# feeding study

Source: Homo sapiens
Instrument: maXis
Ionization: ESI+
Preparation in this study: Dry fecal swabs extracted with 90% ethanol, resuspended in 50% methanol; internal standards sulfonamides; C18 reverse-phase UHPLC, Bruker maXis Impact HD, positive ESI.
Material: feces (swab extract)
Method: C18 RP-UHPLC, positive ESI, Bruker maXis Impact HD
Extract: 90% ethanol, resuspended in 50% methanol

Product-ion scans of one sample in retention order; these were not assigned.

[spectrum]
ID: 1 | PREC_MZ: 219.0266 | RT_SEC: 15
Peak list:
70.0663; 5
72.0814; 4
74.0605; 3
84.0816; 5
109.0769; 2
110.0608; 2
110.0970; 2
116.0711; 5
119.0356; 11
121.0500; 4
128.1085; 2
129.0032; 2
129.1097; 2
130.0954; 2
135.0667; 2
136.0629; 13
138.0564; 3
148.0622; 100
149.0627; 4
158.0776; 3
160.0616; 27
161.0610; 3
162.0792; 4
171.0262; 3
185.0833; 4
186.0776; 3
187.0832; 3
202.1092; 12
203.0224; 3
203.1099; 3
217.1198; 2

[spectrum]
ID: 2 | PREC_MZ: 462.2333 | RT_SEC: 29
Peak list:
103.0542; 3
120.0810; 100
121.0838; 11
131.0493; 4
143.0701; 4
149.0607; 6
166.0866; 78
167.0891; 9
185.0799; 4

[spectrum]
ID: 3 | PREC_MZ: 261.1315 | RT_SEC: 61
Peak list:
81.0695; 5
84.0810; 5
86.0971; 12
98.0641; 6
110.0724; 10
111.0425; 6
119.0867; 5
120.0802; 6
123.0808; 7
130.0474; 7
131.0020; 7
136.0766; 6
139.0759; 5
143.1208; 5
169.0902; 9
170.0599; 5
172.0729; 5
173.0526; 5
187.0754; 5
217.1353; 5
218.0925; 5
225.0383; 5
259.1109; 11
261.1306; 100

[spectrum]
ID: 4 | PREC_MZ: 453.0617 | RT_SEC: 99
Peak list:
120.0824; 9
162.0542; 30
163.0574; 5
190.0540; 6
202.0202; 17
219.1096; 6
220.0325; 6
223.0635; 5
225.1104; 7
238.0407; 9
246.0095; 43
248.0540; 5
250.0251; 6
251.1232; 12
252.0249; 10
256.0498; 11
264.0174; 62
267.1166; 11
270.0307; 6
273.0238; 17
279.1561; 6
281.0959; 6
282.0291; 100
283.0404; 8
300.0382; 10
305.0507; 5
337.1521; 5
421.0061; 6
450.1747; 6
453.0667; 9

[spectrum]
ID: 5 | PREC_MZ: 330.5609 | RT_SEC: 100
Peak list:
84.0817; 4
105.0350; 8
116.0515; 4
116.0742; 4
129.1045; 6
130.0848; 4
131.0105; 4
135.0813; 5
144.0453; 12
146.0570; 5
149.0614; 16
162.0552; 100
163.0608; 14
187.1449; 14
192.0361; 5
192.0991; 4
202.0169; 20
204.0608; 5
206.0109; 5
208.0289; 4
210.0462; 13
215.0932; 4
218.0126; 8
220.0268; 9
224.0204; 5
225.1090; 4
228.0529; 7
236.0230; 9
238.0405; 14
246.0085; 21
254.0369; 5
256.0485; 13
264.0172; 31
265.0218; 8
282.0297; 27
302.0081; 5

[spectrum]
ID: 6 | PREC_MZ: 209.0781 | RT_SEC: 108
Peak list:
77.0401; 2
92.0498; 4
107.0490; 4
107.0861; 2
116.0501; 19
117.0544; 5
133.0536; 3
134.0596; 24
144.0450; 32
145.0480; 9
148.0403; 5
158.9684; 2
162.0551; 100
163.0568; 13
176.9787; 2

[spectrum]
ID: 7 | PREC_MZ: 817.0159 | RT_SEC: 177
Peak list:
221.0186; 9
223.0167; 2
238.9847; 10
240.9828; 3
419.0041; 100
420.0061; 14
421.0014; 84
422.0050; 10
422.9989; 24
424.0034; 3

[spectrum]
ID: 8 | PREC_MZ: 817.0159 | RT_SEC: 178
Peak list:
163.0152; 2
221.0187; 11
223.0147; 3
238.9856; 11
240.9812; 7
419.0042; 100
420.0070; 11
421.0015; 85
422.0051; 13
422.9980; 21
424.0022; 2

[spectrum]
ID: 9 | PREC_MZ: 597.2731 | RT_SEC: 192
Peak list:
120.0831; 2
129.1026; 2
136.0753; 4
138.0543; 1
143.1168; 2
159.1111; 1
173.1295; 2
187.1074; 3
209.0768; 2
217.1145; 2
223.0981; 2
229.1521; 2
281.1229; 2
302.1313; 2
307.1502; 1
311.1427; 1
319.1376; 5
321.1261; 2
322.1212; 1
323.1528; 2
327.1499; 2
334.1310; 2
338.1072; 1
341.1836; 2
343.1134; 2
365.1321; 2
403.1567; 2
419.1915; 4
437.1563; 1
479.2093; 5
480.2149; 4
481.1988; 2
594.1632; 2
594.2592; 2
595.2632; 2
597.2743; 100

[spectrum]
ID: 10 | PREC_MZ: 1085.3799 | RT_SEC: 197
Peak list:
85.0269; 4
97.0290; 7
103.0403; 5
111.0435; 8
127.0386; 11
129.0598; 4
143.0702; 22
144.0721; 6
145.0504; 11
147.0648; 7
157.0489; 5
159.0642; 10
163.0580; 5
181.0490; 8
185.0817; 11
203.0923; 21
217.0706; 10
221.1027; 25
235.0810; 29
236.0820; 5
237.0765; 5
245.1018; 4
255.0882; 6
273.0989; 13
279.1442; 7
291.1071; 100
292.1091; 18
293.1194; 6
309.1180; 8
310.1217; 5
327.1041; 4
345.1173; 7
381.1466; 4
383.1530; 10
401.1474; 6
441.1911; 10

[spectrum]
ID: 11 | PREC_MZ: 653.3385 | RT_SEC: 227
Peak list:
116.0718; 1
120.0828; 2
123.0421; 1
137.0615; 1
166.0848; 1
173.1303; 2
177.1064; 1
180.1006; 1
201.1208; 2
209.0758; 3
226.0913; 1
233.1549; 1
263.1405; 2
271.1195; 1
285.1250; 1
300.1667; 1
305.1499; 1
323.1453; 1
329.1477; 1
335.1565; 1
339.1467; 1
341.1538; 1
345.1541; 2
351.1691; 1
357.1895; 1
361.1731; 1
369.1504; 1
373.1585; 1
410.2173; 1
459.2246; 1
463.2231; 1
564.3400; 1
569.3219; 1
650.3441; 2
651.3571; 1
653.3383; 100

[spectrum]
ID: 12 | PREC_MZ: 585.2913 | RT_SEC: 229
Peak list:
86.0978; 2
89.0605; 3
110.0716; 2
111.0452; 2
133.0874; 6
136.0769; 4
143.1189; 2
155.0712; 5
209.0801; 4
215.1424; 3
229.1577; 2
237.1216; 2
244.0923; 3
265.1282; 2
267.1592; 8
268.1628; 3
296.1257; 2
325.1674; 2
329.1619; 4
339.1415; 2
341.1553; 7
425.0775; 8
426.0812; 3
525.2909; 8
526.3059; 2
550.1609; 2
583.2965; 100
585.2917; 69

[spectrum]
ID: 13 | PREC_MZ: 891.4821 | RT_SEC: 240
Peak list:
89.0607; 1
133.0856; 2
134.0899; 1
155.0703; 1
181.1020; 1
207.1171; 1
215.1409; 1
243.1274; 1
287.1479; 1
339.1186; 1
353.1053; 1
401.2146; 1
419.2292; 1
533.1529; 1
543.1801; 1
546.1970; 1
550.2477; 1
871.5027; 1
889.3979; 1
889.4473; 1
891.4825; 100

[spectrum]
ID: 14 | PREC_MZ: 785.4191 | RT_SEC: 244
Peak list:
133.0867; 1
785.4186; 100

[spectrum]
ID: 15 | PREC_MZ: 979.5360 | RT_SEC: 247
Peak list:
89.0599; 1
133.0883; 1
178.1167; 1
199.0965; 1
287.1496; 1
331.1759; 1
501.2167; 1
977.4241; 1
979.5352; 100

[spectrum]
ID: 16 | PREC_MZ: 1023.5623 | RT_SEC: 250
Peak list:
133.0869; 2
155.0721; 1
177.1130; 1
180.1022; 1
243.1250; 1
287.1468; 1
305.1908; 1
331.1786; 1
1003.5753; 1
1023.5624; 100

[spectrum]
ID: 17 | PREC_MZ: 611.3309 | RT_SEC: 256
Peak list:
87.0445; 1
89.0607; 5
133.0865; 6
155.0711; 1
177.1134; 2
180.1038; 1
217.1064; 2
243.1244; 1
261.1328; 3
287.1504; 1
305.1596; 4
331.1768; 1
343.1699; 4
344.1743; 4
345.1837; 9
346.1870; 2
349.1847; 4
393.2130; 5
394.2148; 1
437.2375; 5
438.2441; 1
470.2682; 10
471.2705; 3
481.2637; 3
482.2661; 1
486.2637; 7
487.2653; 2
525.2921; 2
586.3075; 2
586.8085; 1
591.3182; 1
608.3194; 21
608.8218; 12
609.3259; 11
609.8228; 3
611.3309; 100

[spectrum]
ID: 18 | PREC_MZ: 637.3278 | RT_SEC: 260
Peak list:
343.1682; 35
344.1758; 100
345.1793; 21
346.1815; 3
468.2540; 3
469.2608; 19
470.2651; 7
512.2435; 13
513.2460; 4
633.8448; 14
634.3460; 12
634.8472; 4
637.3282; 42

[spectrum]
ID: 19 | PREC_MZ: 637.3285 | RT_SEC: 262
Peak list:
89.0612; 5
133.0870; 10
177.1122; 3
343.1682; 39
344.1759; 100
345.1792; 22
346.1816; 3
468.2531; 3
469.2604; 16
470.2651; 7
512.2441; 12
513.2462; 4
633.3416; 5
633.8449; 90
634.3453; 71
634.8480; 23
635.3460; 7
637.3281; 39

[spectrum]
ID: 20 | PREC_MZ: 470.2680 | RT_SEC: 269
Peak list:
83.0865; 3
86.0964; 4
89.0606; 6
110.0720; 6
126.0915; 7
133.0875; 3
156.0784; 7
166.0873; 9
178.0873; 3
180.1035; 9
199.1815; 6
227.1784; 4
233.0719; 2
251.0832; 3
261.1335; 2
267.1212; 2
272.1541; 3
277.0977; 3
285.1629; 4
301.1566; 7
303.1741; 3
305.1572; 3
344.1775; 9
345.1841; 100
346.1880; 24
347.1896; 4
349.1839; 3
393.2159; 5
437.2396; 11
438.2400; 2
468.3086; 5
470.2681; 42

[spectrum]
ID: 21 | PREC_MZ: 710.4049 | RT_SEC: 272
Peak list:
89.0609; 74
111.0448; 17
126.0915; 10
131.0719; 12
133.0878; 100
155.0702; 14
177.1123; 36
180.1038; 40
195.1251; 16
199.1003; 11
209.0809; 14
217.1089; 14
221.1403; 11
261.1363; 20
267.1207; 13
287.1511; 10
293.1873; 12
303.1837; 12
305.1595; 17
349.1865; 26
365.2118; 20
375.1985; 10
381.2029; 10
393.2136; 33
437.2384; 31
438.2455; 13
445.2635; 12
481.2690; 28
482.2727; 17
503.2594; 26
525.2933; 50
569.3193; 27
613.3524; 12
707.3605; 14
707.8694; 17
708.3166; 14

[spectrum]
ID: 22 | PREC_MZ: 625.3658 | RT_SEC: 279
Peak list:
180.1030; 6
289.1571; 4
301.1578; 14
302.1599; 2
329.1544; 5
343.1699; 14
344.1763; 39
345.1802; 8
393.9760; 2
450.2404; 3
466.2397; 3
468.2545; 100
469.2576; 35
470.2644; 7
475.9948; 2
477.9943; 3
540.0107; 8
558.0228; 3
593.3387; 74
594.3430; 31
595.3459; 5
622.0348; 61
623.0375; 14
625.3683; 3

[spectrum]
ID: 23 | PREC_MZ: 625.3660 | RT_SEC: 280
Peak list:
180.1041; 7
301.1585; 9
329.1525; 2
331.9590; 2
343.1695; 7
344.1766; 18
345.1832; 6
393.9724; 4
466.2392; 3
467.2465; 2
468.2545; 45
469.2585; 14
470.2653; 6
477.9937; 6
540.0120; 13
541.0154; 2
558.0222; 5
593.3396; 33
594.3417; 11
595.3541; 6
596.3608; 2
617.3393; 2
622.0355; 100
623.0381; 24

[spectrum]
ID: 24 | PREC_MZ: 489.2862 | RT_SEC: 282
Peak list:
95.0855; 2
99.0457; 3
107.0865; 4
119.0863; 4
123.0417; 6
126.0917; 6
137.0594; 4
139.0764; 2
145.1050; 3
147.1172; 4
153.0571; 3
159.1202; 3
161.1365; 3
163.0753; 3
165.0564; 2
168.1044; 12
169.0945; 3
171.1109; 3
177.1288; 2
180.1031; 11
181.0910; 4
189.1650; 3
195.0660; 4
197.0816; 6
209.0817; 3
229.1585; 3
255.1249; 3
265.1422; 3
267.1271; 2
345.1499; 3
345.1928; 3
396.3286; 43
414.3410; 100
487.2275; 3
487.2588; 3
489.2871; 92

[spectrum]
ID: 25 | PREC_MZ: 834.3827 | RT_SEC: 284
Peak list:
180.1035; 100
181.1066; 11
303.1737; 3
305.1887; 11
306.1934; 3
430.3366; 3
530.2004; 21
531.2042; 7

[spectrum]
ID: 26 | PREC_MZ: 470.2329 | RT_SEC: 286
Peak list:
123.0410; 3
126.0914; 2
147.1169; 2
166.0516; 3
168.1038; 2
171.1194; 2
180.1033; 14
181.1057; 2
187.1493; 2
199.1530; 3
209.0812; 8
267.1215; 2
285.1272; 2
287.1407; 2
345.1484; 100
346.1529; 22
347.1524; 4
467.2201; 2
468.3140; 3

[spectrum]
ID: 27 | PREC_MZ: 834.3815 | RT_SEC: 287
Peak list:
180.1036; 100
181.1068; 12
305.1891; 9
530.2004; 18
531.2032; 6

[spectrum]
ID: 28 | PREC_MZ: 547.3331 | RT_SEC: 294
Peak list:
107.0863; 2
123.0434; 6
123.0830; 3
124.0805; 3
126.0927; 6
136.0774; 2
137.0587; 3
153.0911; 2
166.0875; 2
179.0701; 3
180.1036; 20
181.0860; 5
181.1064; 3
197.0795; 4
211.1447; 2
225.1411; 4
237.1122; 4
255.1225; 4
261.1105; 4
271.1483; 8
272.1543; 27
273.1552; 5
295.1469; 2
297.1628; 31
298.1708; 100
299.1732; 27
300.1804; 3
309.1715; 3
420.2342; 6
421.2378; 4
422.2479; 80
423.2516; 28
424.2573; 9
545.2639; 4
545.3425; 11
547.3328; 69

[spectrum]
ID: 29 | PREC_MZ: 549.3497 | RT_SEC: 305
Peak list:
299.1793; 49
300.1867; 100
301.1907; 22
302.1946; 2
424.2647; 16
425.2716; 22
426.2769; 8
549.3499; 34

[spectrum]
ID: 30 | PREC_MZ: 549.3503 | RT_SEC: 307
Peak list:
299.1794; 47
300.1867; 100
301.1906; 20
424.2648; 11
425.2716; 18
426.2762; 6
549.3500; 25

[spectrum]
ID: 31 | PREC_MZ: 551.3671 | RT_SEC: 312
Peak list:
126.0933; 3
166.0884; 2
180.1064; 2
299.1795; 41
300.1878; 100
301.1946; 49
302.1974; 9
424.2656; 13
425.2723; 20
426.2814; 61
427.2847; 17
428.2930; 2
549.3502; 30
551.3663; 32

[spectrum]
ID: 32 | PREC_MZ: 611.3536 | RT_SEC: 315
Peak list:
89.0615; 3
108.0830; 8
126.0931; 6
133.0863; 2
137.0599; 3
148.0780; 12
149.0804; 3
150.0942; 35
151.0977; 2
166.0893; 40
167.0936; 6
168.1046; 100
169.1091; 10
180.1046; 34
181.1070; 4
209.0819; 3
233.1666; 6
273.1638; 5
275.1799; 43
276.1833; 7
291.1766; 8
292.1767; 4
293.1908; 87
294.1930; 14
303.1762; 2
305.1901; 3
351.1870; 2
468.2602; 2
484.2532; 3
609.3299; 2
611.3536; 6

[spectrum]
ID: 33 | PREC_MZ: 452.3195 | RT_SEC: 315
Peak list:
95.0613; 3
109.0670; 2
109.1043; 2
110.0738; 6
123.0838; 4
133.0681; 2
137.0976; 2
161.0968; 2
173.1311; 3
175.1183; 2
180.1043; 2
195.1024; 2
209.0818; 5
237.1162; 2
237.1646; 2
370.2894; 3
379.3018; 4
388.3018; 5
389.3018; 4
391.3040; 8
392.3002; 3
406.3132; 100
407.3161; 30
408.3265; 9
409.3303; 3
434.3083; 2
449.2609; 3
452.3198; 95

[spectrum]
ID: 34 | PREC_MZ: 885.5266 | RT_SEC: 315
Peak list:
180.1049; 8
187.1493; 2
197.0815; 3
209.0847; 4
255.1260; 2
267.1226; 2
343.1720; 15
344.1758; 4
456.2540; 4
457.2594; 2
466.2427; 5
467.2468; 2
468.2583; 23
469.2537; 6
470.2696; 2
471.2282; 2
487.2603; 2
511.2578; 2
581.3381; 4
591.3252; 9
592.3291; 3
593.3405; 21
594.3423; 5
595.3548; 5
596.3599; 2
633.3368; 2
634.3488; 4
635.3461; 3
758.4177; 3
759.4344; 3
760.4400; 18
761.4461; 12
762.4449; 2
882.5017; 3
883.5076; 20
885.5269; 100

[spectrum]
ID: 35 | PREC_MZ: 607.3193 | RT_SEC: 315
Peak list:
89.0608; 3
108.0821; 7
123.0437; 2
126.0948; 4
133.0896; 2
148.0780; 11
149.0803; 2
150.0939; 35
166.0884; 47
167.0910; 5
168.1046; 100
169.1060; 4
180.1059; 7
194.0833; 2
195.1040; 2
197.0797; 3
233.1692; 6
273.1633; 9
275.1793; 42
276.1837; 4
291.1757; 15
292.1764; 2
293.1903; 77
294.1932; 5
301.1593; 22
302.1613; 3
303.1758; 3
319.1708; 2
341.1588; 3
357.1528; 3

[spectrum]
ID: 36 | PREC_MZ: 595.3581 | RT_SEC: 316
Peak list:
89.0624; 8
97.0674; 11
109.0680; 10
123.0825; 8
126.0946; 12
137.0607; 9
146.0979; 8
166.0912; 15
168.1077; 8
169.0908; 9
180.1048; 88
181.1042; 16
223.0957; 8
255.1255; 8
267.1259; 7
285.1583; 8
295.1557; 7
303.1750; 24
305.1901; 9
309.1371; 10
343.1662; 10
344.1858; 16
345.1880; 64
346.1900; 17
422.2501; 32
423.2625; 16
424.2674; 12
467.2480; 14
468.2538; 11
470.2711; 100
471.2769; 49
472.2816; 9
512.3466; 15
547.3348; 15
593.3434; 26
595.3572; 90

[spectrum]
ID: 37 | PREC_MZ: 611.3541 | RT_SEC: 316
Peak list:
108.0827; 6
126.0935; 4
148.0789; 3
150.0939; 35
151.0971; 4
166.0891; 9
168.1049; 100
169.1082; 8
180.1051; 11
194.0850; 2
233.1692; 7
275.1807; 40
276.1840; 8
293.1909; 71
294.1947; 14
611.3516; 3

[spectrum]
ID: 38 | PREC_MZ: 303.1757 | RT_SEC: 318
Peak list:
95.0866; 3
99.0465; 3
109.1035; 3
112.0776; 3
119.0865; 2
120.0823; 4
121.1040; 3
124.0784; 7
131.0890; 2
138.0939; 3
139.0792; 4
145.1018; 3
148.0782; 11
150.0939; 3
166.0890; 12
167.0932; 3
180.1046; 13
186.0824; 3
198.1290; 4
213.1096; 5
214.1138; 6
215.1223; 22
215.1571; 6
226.1272; 7
227.1222; 3
228.1282; 15
229.1361; 12
230.1437; 14
231.1519; 4
243.1536; 100
244.1561; 14
246.1408; 3
267.1525; 3
274.1357; 4
288.1517; 4
303.1736; 19

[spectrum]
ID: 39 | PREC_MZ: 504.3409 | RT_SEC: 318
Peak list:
97.0662; 3
100.0409; 6
111.0822; 4
123.0837; 4
133.1044; 4
147.1193; 5
149.0994; 6
149.1351; 4
150.0946; 4
159.1207; 5
161.1347; 24
162.1392; 6
179.0729; 7
192.1058; 10
193.0894; 6
196.1002; 7
201.1669; 4
210.1160; 8
215.1831; 4
255.2164; 22
256.2195; 6
273.2263; 100
274.2289; 25
345.2829; 4
357.2860; 4
383.3016; 4
415.2901; 12
416.2917; 5
426.3075; 11
427.3112; 8
444.3184; 96
445.3221; 31
446.3307; 4
486.3311; 11
487.3270; 5
504.3420; 39

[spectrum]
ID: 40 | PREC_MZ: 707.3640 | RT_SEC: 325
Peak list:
123.0419; 12
133.0857; 13
137.0597; 19
180.1011; 14
193.0847; 9
195.0988; 19
197.0795; 13
209.0765; 9
211.0917; 10
223.0941; 10
237.1065; 10
267.1198; 9
283.1000; 14
297.1347; 12
303.1746; 16
323.1501; 10
329.1553; 9
343.1190; 45
345.1803; 12
368.1766; 9
383.1663; 12
396.1971; 9
397.1890; 9
401.2110; 9
413.1756; 9
439.1945; 10
443.2268; 11
457.1954; 14
564.2703; 9
580.2653; 15
582.2845; 26
583.2929; 16
585.2938; 9
595.3528; 23
705.3596; 21
707.3643; 100
